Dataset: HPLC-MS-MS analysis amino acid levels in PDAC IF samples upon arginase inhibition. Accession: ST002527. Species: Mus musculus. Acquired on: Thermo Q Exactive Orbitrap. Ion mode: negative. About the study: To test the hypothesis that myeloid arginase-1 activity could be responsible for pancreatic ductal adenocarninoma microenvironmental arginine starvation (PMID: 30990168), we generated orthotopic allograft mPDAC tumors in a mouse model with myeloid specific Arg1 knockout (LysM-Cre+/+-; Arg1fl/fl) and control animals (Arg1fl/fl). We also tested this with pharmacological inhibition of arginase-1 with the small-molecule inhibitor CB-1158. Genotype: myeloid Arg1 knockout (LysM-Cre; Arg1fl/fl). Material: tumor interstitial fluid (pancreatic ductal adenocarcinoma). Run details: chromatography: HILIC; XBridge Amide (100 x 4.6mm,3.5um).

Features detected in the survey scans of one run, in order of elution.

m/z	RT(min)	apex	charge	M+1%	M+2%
127.9965	0.97	1.8e4	-	-	-
89.0151	0.97	1.7e4	-	-	-
73.0296	1.00	4.7e5	-	-	-
141.0634	1.00	2.2e4	-	-	-
130.0923	1.00	1.9e4	-	-	-
114.9204	1.02	1.8e4	-	-	-
114.9206	1.08	2.5e4	-	-	-
252.9786	1.10	9.0e4	-	-	-
105.0193	1.10	6.5e4	-	-	-
328.9591	1.10	5.1e4	-	-	-
364.8897	1.10	2.7e4	-	-	-
293.0285	1.10	2.3e4	-	-	-
141.0122	1.13	8.6e4	-	-	-
141.0115	1.13	7.8e4	-	-	-
140.9977	1.13	1.9e4	-	-	-
156.9847	1.15	4.8e4	-	-	-
251.9807	1.18	2.5e4	-	-	-
157.0628	1.18	2.0e4	-	-	-
61.0202	1.20	4.9e4	-	-	-
88.9937	1.20	2.4e4	-	-	-
73.0296	1.31	4.9e5	-	-	-
169.8776	1.31	6.6e4	-	-	-
140.9564	1.36	1.8e4	-	-	-
157.0457	1.36	1.7e4	-	-	-
61.9883	1.41	8.4e5	-	-	-
73.0296	1.41	4.9e5	-	-	-
83.0254	1.41	4.2e5	-	-	-
105.0193	1.41	6.3e4	-	-	-
156.9845	1.41	5.9e4	-	-	-
119.0308	1.41	3.4e4	-	-	-
330.9562	1.43	2.7e4	-	-	-
114.9207	1.43	1.7e4	-	-	-
156.9856	1.46	3.8e4	-	-	-
61.9883	1.48	8.0e5	-	-	-
83.0254	1.54	3.9e5	-	-	-
114.9206	1.54	1.9e4	-	-	-
60.0198	1.56	3.2e4	-	-	-
99.0086	1.64	2.2e4	-	-	-
156.9975	1.66	6.8e4	-	-	-
83.0254	1.74	3.9e5	-	-	-
130.0923	1.74	1.9e4	-	-	-
73.0296	1.79	4.8e5	-	-	-
105.0192	1.79	6.5e4	-	-	-
61.9883	1.87	8.7e5	-	-	-
116.9726	1.87	8.2e5	-	-	-
156.9976	1.87	6.9e4	-	-	-
141.0785	1.87	2.3e4	-	-	-
65.0164	1.89	2.4e4	-	-	-
61.0202	1.97	4.1e4	-	-	-
119.0310	1.97	2.6e4	-	-	-
156.9986	2.00	6.1e4	-	-	-
121.0313	2.00	3.5e4	-	-	-
114.9206	2.05	2.3e4	-	-	-
140.9565	2.05	1.9e4	-	-	-
242.7903	2.07	1.8e4	-	-	-
289.9085	2.07	1.8e4	-	-	-
288.9089	2.10	9.1e4	-	-	-
105.0193	2.10	6.5e4	-	-	-
319.0081	2.10	2.8e4	-	-	-
130.0923	2.10	1.7e4	-	-	-
346.8792	2.12	1.9e4	-	-	-
73.0296	2.20	4.7e5	-	-	-
141.0114	2.30	7.6e4	-	-	-
268.9013	2.30	4.0e4	-	-	-
119.0305	2.30	2.7e4	-	-	-
141.0262	2.30	1.9e4	-	-	-
65.0162	2.35	2.5e4	-	-	-
130.0922	2.35	1.8e4	-	-	-
169.8776	2.38	7.4e4	-	-	-
287.9115	2.38	3.6e4	-	-	-
89.0480	2.38	1.7e4	-	-	-
114.9207	2.38	1.7e4	-	-	-
99.0086	2.43	2.5e4	-	-	-
61.0201	2.46	4.1e4	-	-	-
141.0624	2.46	2.9e4	-	-	-
61.9883	2.48	9.0e5	-	-	-
83.0254	2.51	3.8e5	-	-	-
286.9120	2.53	2.2e5	-	-	-
105.0192	2.53	6.2e4	-	-	-
140.9714	2.53	2.7e4	-	-	-
156.9979	2.56	6.9e4	-	-	-
141.0363	2.56	2.1e4	-	-	-
157.0139	2.56	1.7e4	-	-	-
119.0308	2.61	2.5e4	-	-	-
73.0296	2.64	4.6e5	-	-	-
117.9759	2.69	1.8e4	-	-	-
85.0047	2.71	9.3e4	-	-	-
141.0118	2.71	6.3e4	-	-	-
189.8615	2.71	1.8e4	-	-	-
61.9883	2.74	8.2e5	-	-	-
83.0254	2.74	4.1e5	-	-	-
61.0203	2.74	4.7e4	-	-	-
305.0821	2.74	3.6e4	-	-	-
89.0472	2.74	2.2e4	-	-	-
73.0296	2.81	4.7e5	-	-	-
98.9667	2.81	1.8e4	-	-	-
83.0254	2.84	3.9e5	-	-	-
195.9059	2.84	4.0e4	-	-	-
194.9059	2.86	2.5e5	-	-	-
169.8776	2.86	6.8e4	-	-	-
140.9558	2.86	2.1e4	-	-	-
89.0277	2.89	4.2e4	-	-	-
60.0197	2.89	3.3e4	-	-	-
140.9717	2.89	2.6e4	-	-	-
114.9209	2.89	2.0e4	-	-	-
121.0313	2.92	2.9e4	-	-	-
213.0558	2.94	3.6e4	-	-	-
119.0307	2.94	2.5e4	-	-	-
96.9697	2.97	5.2e4	-	-	-
156.9845	2.97	4.0e4	-	-	-
89.0375	2.97	3.1e4	-	-	-
174.9644	3.02	2.4e4	-	-	-
241.0305	3.04	1.4e5	-	-	-
243.0275	3.04	4.6e4	-	-	-
277.0071	3.04	3.8e4	-	-	-
279.0044	3.07	2.4e4	-	-	-
190.9704	3.07	1.9e4	-	-	-
125.9001	3.10	5.9e4	-	-	-
115.0765	3.10	3.6e4	-	-	-
119.0315	3.10	2.4e4	-	-	-
144.9648	3.12	1.2e5	-	-	-
156.9856	3.12	3.6e4	-	-	-
417.0733	3.12	3.2e4	-	-	-
130.0925	3.12	1.7e4	-	-	-
489.2778	3.15	4.9e5	1	28	4
353.1747	3.15	1.6e5	1	15	-
232.1708	3.15	4.0e4	-	-	-
297.1117	3.15	2.9e4	-	-	-
337.3114	3.15	2.3e4	-	-	-
339.3274	3.15	2.2e4	-	-	-
141.0788	3.15	1.8e4	-	-	-
493.3726	3.15	1.8e4	-	-	-
265.1082	3.17	2.8e5	1	18	-
298.9432	3.17	2.4e5	-	-	-
361.2025	3.17	2.1e5	1	23	-
459.2942	3.17	1.7e5	1	35	-
159.9393	3.17	1.0e5	-	-	-
423.2942	3.17	1.0e5	1	33	-
156.9978	3.17	6.9e4	-	-	-
437.3099	3.17	6.8e4	1	40	-
451.3258	3.17	6.3e4	-	-	-
141.0122	3.17	5.7e4	-	-	-
435.2937	3.17	5.5e4	-	-	-
479.3569	3.17	5.0e4	-	-	-
279.1239	3.17	4.1e4	-	-	-
217.0117	3.17	3.4e4	-	-	-
327.1641	3.17	3.1e4	-	-	-
463.3251	3.17	3.0e4	-	-	-
461.3106	3.17	2.8e4	-	-	-
215.0149	3.20	4.2e4	-	-	-
173.1184	3.20	1.9e4	-	-	-
265.0749	3.22	5.6e5	-	-	-
316.0179	3.22	3.5e5	-	-	-
347.1867	3.22	2.3e5	1	19	-
479.3204	3.22	1.6e5	1	28	-
463.2894	3.22	1.4e5	-	-	-
409.2788	3.22	1.4e5	1	25	-
318.0136	3.22	6.7e4	-	-	-
341.1798	3.22	4.4e4	-	-	-
493.3355	3.22	4.3e4	-	-	-
244.9082	3.22	3.0e4	-	-	-
166.0228	3.22	2.8e4	-	-	-
223.0284	3.25	8.2e5	-	-	-
105.9604	3.25	6.9e5	-	-	-
321.2107	3.25	5.8e5	1	18	-
367.2319	3.25	5.7e5	-	-	-
240.0586	3.25	5.0e5	-	-	-
314.0780	3.25	4.7e5	-	-	-
241.0567	3.25	4.1e5	-	-	-
166.0406	3.25	3.4e5	-	-	-
315.0751	3.25	3.2e5	-	-	-
225.0622	3.25	2.6e5	-	-	-
395.2630	3.25	2.6e5	1	23	-
149.0097	3.25	2.2e5	-	-	-
91.0222	3.25	2.0e5	-	-	-
489.3953	3.25	1.9e5	1	32	-
155.8658	3.25	1.8e5	-	-	-
473.4004	3.25	1.7e5	1	36	-
257.8193	3.25	1.6e5	-	-	-
255.8222	3.25	1.6e5	-	-	-
382.2505	3.25	1.1e5	-	-	-
224.0276	3.25	1.0e5	-	-	-
351.2214	3.25	8.6e4	-	-	-
167.0715	3.25	5.9e4	-	-	-
419.2632	3.25	5.2e4	-	-	-
301.0519	3.25	5.2e4	-	-	-
259.8163	3.25	4.9e4	-	-	-
449.3102	3.25	4.3e4	-	-	-
107.9563	3.25	4.2e4	-	-	-
134.8906	3.25	3.8e4	-	-	-
433.2787	3.25	3.6e4	-	-	-
445.2793	3.25	3.3e4	-	-	-
246.9053	3.25	3.1e4	-	-	-
259.1704	3.25	2.9e4	-	-	-
135.8949	3.27	7.4e5	-	-	-
197.8081	3.27	2.9e5	-	-	-
132.9003	3.27	2.7e5	-	-	-
153.8687	3.27	2.4e5	-	-	-
195.8110	3.27	2.3e5	-	-	-
137.8919	3.27	2.2e5	-	-	-
199.8051	3.27	1.5e5	-	-	-
299.0723	3.27	1.2e5	-	-	-
266.8886	3.27	1.2e5	-	-	-
264.8909	3.27	1.0e5	-	-	-
245.0126	3.27	9.7e4	-	-	-
220.9416	3.27	8.8e4	-	-	-
459.3271	3.27	7.5e4	-	-	-
487.3798	3.27	7.5e4	-	-	-
225.0254	3.27	7.2e4	-	-	-
164.8397	3.27	7.2e4	-	-	-
162.8426	3.27	6.7e4	-	-	-
463.3805	3.27	4.9e4	-	-	-
351.0548	3.27	3.2e4	-	-	-
300.0687	3.30	4.9e5	-	-	-
148.9526	3.30	4.4e5	-	-	-
194.9059	3.30	3.8e5	-	-	-
266.9967	3.30	1.1e5	-	-	-
105.9893	3.30	9.9e4	-	-	-
437.1769	3.30	8.3e4	-	-	-
100.9460	3.30	8.1e4	-	-	-
176.8434	3.30	6.9e4	-	-	-
178.8436	3.30	5.7e4	-	-	-
195.9059	3.30	5.1e4	-	-	-
315.2542	3.30	2.9e4	-	-	-
98.9490	3.32	2.5e5	-	-	-
79.9566	3.32	1.3e5	-	-	-
259.0995	3.32	1.2e5	-	-	-
299.1092	3.32	6.5e4	-	-	-
229.0176	3.35	4.4e5	-	-	-
473.2833	3.35	3.8e5	1	26	-
377.0712	3.35	3.6e5	-	-	-
277.0525	3.35	2.1e5	-	-	-
96.9587	3.35	9.1e4	-	-	-
279.1636	3.37	7.9e5	1	17	-
381.2315	3.37	6.8e5	-	-	-
335.0597	3.37	6.8e5	-	-	-
349.0020	3.37	5.0e5	-	-	-
275.0055	3.37	2.9e5	-	-	-
332.1736	3.37	2.7e5	-	-	-
242.1761	3.37	2.4e5	-	-	-
307.1951	3.37	2.3e5	-	-	-
325.3978	3.37	1.6e5	-	-	-
206.1631	3.37	1.5e5	-	-	-
331.1954	3.37	9.7e4	-	-	-
157.1235	3.39	3.3e5	-	-	-
91.7406	3.39	1.8e5	-	-	-
163.8404	3.39	1.2e5	-	-	-
66.2886	3.39	1.1e5	-	-	-
449.3414	3.41	9.0e5	-	-	-
457.2268	3.41	6.9e5	-	-	-
215.0021	3.41	4.5e5	-	-	-
81.2981	3.41	3.1e5	-	-	-
89.6080	3.41	2.5e5	-	-	-
310.9663	3.41	2.0e5	-	-	-
317.2253	3.44	7.1e5	-	-	-
441.2513	3.44	6.2e5	-	-	-
339.9786	3.44	5.7e5	-	-	-
233.1546	3.44	5.5e5	-	-	-
104.4578	3.44	5.2e5	-	-	-
418.6353	3.44	4.5e5	-	-	-
77.7941	3.44	4.1e5	-	-	-
417.9463	3.44	3.4e5	3	108	-
372.3047	3.44	3.4e5	-	-	-
351.2004	3.44	2.2e5	-	-	-
74.2901	3.44	1.7e5	-	-	-
151.5716	3.44	1.7e5	-	-	-
104.5833	3.46	9.2e5	-	-	-
447.3337	3.46	6.9e5	-	-	-
204.9812	3.46	6.2e5	-	-	-
412.3450	3.46	5.9e5	-	-	-
437.2903	3.46	5.0e5	-	-	-
168.9895	3.46	5.0e5	-	-	-
411.2261	3.46	4.3e5	-	-	-
361.1885	3.46	3.8e5	-	-	-
390.2399	3.46	3.6e5	-	-	-
393.4914	3.46	3.5e5	-	-	-
79.9553	3.46	3.5e5	-	-	-
338.2088	3.46	3.2e5	-	-	-
459.3705	3.46	3.1e5	-	-	-
391.3603	3.46	2.8e5	-	-	-
315.1372	3.46	2.5e5	-	-	-
101.2600	3.46	2.3e5	-	-	-
100.7371	3.46	2.1e5	-	-	-
393.2995	3.48	9.4e5	-	-	-
203.0020	3.48	9.1e5	-	-	-
412.2192	3.48	9.0e5	-	-	-
357.2812	3.48	8.8e5	1	28	-
333.0075	3.48	7.7e5	-	-	-
393.3125	3.48	6.4e5	-	-	-
461.3482	3.48	6.2e5	-	-	-
417.6443	3.48	5.8e5	-	-	-
413.1975	3.48	5.5e5	-	-	-
428.3383	3.48	5.5e5	-	-	-
261.1346	3.48	4.2e5	-	-	-
416.4225	3.48	4.0e5	-	-	-
407.2947	3.48	2.9e5	-	-	-
279.1272	3.48	2.6e5	-	-	-
201.0225	3.48	2.4e5	-	-	-
393.5587	3.48	2.2e5	-	-	-
221.1548	3.48	1.6e5	-	-	-
336.2992	3.51	5.9e5	-	-	-
355.2643	3.51	5.2e5	-	-	-
263.1290	3.51	4.1e5	-	-	-
209.0854	3.51	2.5e5	-	-	-
295.1376	3.53	9.4e5	-	-	-
79.9568	3.53	7.7e5	-	-	-
333.2801	3.53	7.5e5	-	-	-
297.2803	3.53	6.2e5	-	-	-
211.1341	3.53	5.8e5	-	-	-
109.0294	3.53	5.1e5	-	-	-
295.2646	3.53	5.0e5	-	-	-
417.2344	3.53	4.3e5	-	-	-
245.0127	3.53	4.2e5	-	-	-
275.1685	3.53	3.8e5	-	-	-
379.2622	3.53	3.4e5	-	-	-
117.9287	3.53	3.1e5	-	-	-
151.0613	3.53	2.4e5	-	-	-
229.0173	3.53	2.2e5	-	-	-
437.3043	3.55	6.4e5	-	-	-
390.2687	3.55	5.4e5	-	-	-
165.0194	3.55	5.2e5	-	-	-
98.3214	3.55	4.3e5	-	-	-
97.3246	3.55	3.6e5	-	-	-
393.0675	3.55	3.2e5	-	-	-
251.1294	3.55	3.1e5	-	-	-
85.1556	3.55	2.4e5	-	-	-
189.9859	3.55	2.2e5	-	-	-
361.2606	3.57	7.6e5	-	-	-
456.2034	3.57	7.2e5	-	-	-
70.8177	3.57	5.3e5	-	-	-
326.2705	3.57	5.2e5	-	-	-
88.3707	3.57	1.6e5	-	-	-
463.3277	3.60	3.7e5	-	-	-
75.8101	3.60	3.7e5	-	-	-
79.9575	3.60	3.5e5	-	-	-
440.3189	3.60	2.4e5	-	-	-
93.0341	3.60	1.7e5	-	-	-
381.2419	3.62	8.9e5	1	27	-
365.2674	3.62	6.9e5	1	28	-
293.0164	3.62	5.8e5	-	-	-
379.2264	3.62	5.6e5	-	-	-
403.2714	3.62	5.5e5	-	-	-
301.0714	3.62	5.2e5	-	-	-
386.2370	3.62	4.7e5	-	-	-
341.2703	3.62	4.0e5	-	-	-
319.2413	3.62	3.8e5	-	-	-
385.2364	3.62	3.8e5	-	-	-
283.4405	3.62	3.6e5	-	-	-
230.9970	3.62	3.2e5	-	-	-
284.2513	3.62	3.1e5	-	-	-
375.2907	3.62	3.0e5	-	-	-
283.0904	3.62	3.0e5	-	-	-
363.2099	3.62	2.7e5	-	-	-
126.9051	3.62	2.6e5	-	-	-
132.9465	3.62	2.3e5	-	-	-
134.8655	3.62	2.3e5	-	-	-
70.3138	3.62	2.1e5	-	-	-
118.0536	3.62	2.1e5	-	-	-
324.2551	3.62	2.0e5	-	-	-
149.0608	3.62	1.8e5	-	-	-
399.2227	3.62	1.7e5	-	-	-
82.0301	3.62	1.2e5	-	-	-
63.8097	3.64	9.5e5	-	-	-
339.2101	3.64	9.5e5	1	37	-
401.2110	3.64	6.7e5	1	30	-
439.2834	3.64	5.9e5	-	-	-
251.0962	3.64	5.2e5	-	-	-
217.0525	3.64	4.7e5	-	-	-
355.3222	3.64	4.5e5	-	-	-
339.2547	3.64	4.5e5	-	-	-
361.2361	3.64	4.0e5	-	-	-
362.2383	3.64	3.4e5	-	-	-
355.2862	3.64	3.3e5	-	-	-
362.9991	3.64	3.3e5	-	-	-
425.3035	3.64	3.0e5	-	-	-
429.1939	3.64	2.8e5	-	-	-
108.9019	3.64	2.7e5	-	-	-
69.8099	3.64	2.6e5	-	-	-
80.3727	3.64	2.5e5	-	-	-
223.1339	3.64	2.5e5	-	-	-
321.2207	3.64	2.4e5	-	-	-
437.2690	3.64	2.4e5	-	-	-
307.2554	3.64	2.1e5	-	-	-
351.2209	3.67	9.4e5	-	-	-
299.2017	3.67	8.7e5	-	-	-
361.0016	3.67	7.5e5	-	-	-
465.1686	3.67	5.8e5	-	-	-
298.2387	3.67	5.8e5	-	-	-
377.2105	3.67	4.9e5	-	-	-
255.6611	3.67	3.0e5	-	-	-
173.9910	3.67	3.0e5	-	-	-
110.8990	3.67	2.6e5	-	-	-
291.2088	3.67	2.6e5	-	-	-
256.2481	3.67	2.4e5	-	-	-
351.2899	3.67	1.9e5	-	-	-
239.0776	3.67	1.8e5	-	-	-
250.1445	3.67	1.0e5	-	-	-
255.1249	3.69	6.9e5	-	-	-
489.2126	3.69	5.1e5	-	-	-
267.1141	3.69	4.1e5	-	-	-
